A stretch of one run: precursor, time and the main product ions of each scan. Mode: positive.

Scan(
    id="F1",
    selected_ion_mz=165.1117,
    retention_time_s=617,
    masses=np.array([107.0568,124.0853,125.0943,147.0888,148.0888,149.0754,165.1133]),
    heights=np.array([77,999,51,60,82,62,434])
)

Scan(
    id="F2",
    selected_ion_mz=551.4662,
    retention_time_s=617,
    masses=np.array([80.9482,81.0315,117.0924,131.0830,183.1378,192.0001,209.0298,217.1192,233.1748,252.2693,271.1630,278.2812,282.2827,287.2727,298.3435,418.4124,517.0828,546.7023,548.4203,549.3209,549.3672,551.4663]),
    heights=np.array([150,144,346,185,127,115,121,133,104,133,127,133,144,173,104,127,173,121,242,231,179,999])
)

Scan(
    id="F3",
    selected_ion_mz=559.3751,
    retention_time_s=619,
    masses=np.array([262.1679,282.2784,283.2595,311.2687,371.2470,378.1491,515.3258,516.1696,544.4944,556.4005,556.4794,557.3697,557.4377]),
    heights=np.array([373,508,542,457,390,423,999,288,339,288,288,356,626])
)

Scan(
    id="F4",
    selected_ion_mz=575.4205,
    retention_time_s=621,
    masses=np.array([157.1261,175.1332,186.1136,195.1272,206.1351,240.9818,242.9794,272.9543,282.2751,291.2162,411.2779,445.2729,509.3026,528.3600,532.4766,541.3984,572.4351,572.9903,573.3740,573.4363,573.4941,575.4160]),
    heights=np.array([58,41,56,66,53,47,39,36,70,49,44,34,56,44,34,36,73,46,66,54,51,999])
)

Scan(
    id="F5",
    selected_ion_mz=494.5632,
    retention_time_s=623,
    masses=np.array([157.1051,158.9642,175.1346,269.2963,410.9877,441.0036,446.4189,451.3687,479.1172,490.4593,491.5086,492.4443,492.5508,494.5672]),
    heights=np.array([48,42,36,42,42,68,86,55,42,38,42,38,36,999])
)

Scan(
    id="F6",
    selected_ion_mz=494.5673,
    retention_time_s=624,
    masses=np.array([99.0782,148.1173,184.8907,189.1702,202.9645,207.1761,254.8035,291.1605,329.2498,373.1955,413.3231,429.2988,438.2105,446.3547,478.3633,491.3117,492.4230,492.5585,494.5675]),
    heights=np.array([37,28,23,48,29,29,30,44,34,24,25,21,25,40,35,25,23,52,999])
)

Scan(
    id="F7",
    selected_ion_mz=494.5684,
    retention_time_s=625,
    masses=np.array([90.9781,213.2312,261.1661,355.2426,381.1609,382.2151,385.1741,405.1828,432.9550,437.2317,447.2165,448.0734,448.6706,451.2945,454.3272,479.3832,479.4304,490.5985,491.3522,492.4180,492.5487,494.5711]),
    heights=np.array([53,53,39,33,33,51,37,49,51,47,45,43,57,43,33,33,39,45,49,59,39,999])
)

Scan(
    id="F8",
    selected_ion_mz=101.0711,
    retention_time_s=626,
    masses=np.array([83.0853,101.0719]),
    heights=np.array([112,999])
)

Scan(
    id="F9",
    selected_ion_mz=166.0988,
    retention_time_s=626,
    masses=np.array([84.0631,85.0490,122.0716,124.0867,125.0777,148.0908,166.0967]),
    heights=np.array([65,67,70,340,135,54,999])
)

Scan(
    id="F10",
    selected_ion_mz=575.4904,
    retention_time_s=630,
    masses=np.array([81.0695,137.1337,209.8927,283.2697,427.7133,482.1843,527.3589,569.8804,572.4080,573.2977,573.3873,575.4944]),
    heights=np.array([133,128,137,95,85,204,118,85,104,90,492,999])
)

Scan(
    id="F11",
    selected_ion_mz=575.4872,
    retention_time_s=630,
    masses=np.array([108.0804,116.0531,211.0776,263.2283,266.2289,283.2581,292.2126,295.1689,324.2656,440.2070,487.3242,527.2804,543.4399,571.9404,572.4454,573.3286,573.3753,573.4365,573.4714,573.5208,575.4830]),
    heights=np.array([306,201,127,239,246,172,149,119,246,149,179,246,134,306,119,127,313,239,127,157,999])
)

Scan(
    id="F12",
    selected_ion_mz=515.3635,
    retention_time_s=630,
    masses=np.array([186.1209,281.2736,382.3035,451.4462,469.3324,470.3248,474.4511,479.7372,489.7982,512.3270,512.3707,512.5192,513.3810]),
    heights=np.array([774,290,371,355,612,274,403,339,371,419,435,790,999])
)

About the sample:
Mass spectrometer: maXis
Study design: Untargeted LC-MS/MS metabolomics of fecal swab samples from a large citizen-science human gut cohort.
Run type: blank
Project: AmericanGut3K dataset
Repository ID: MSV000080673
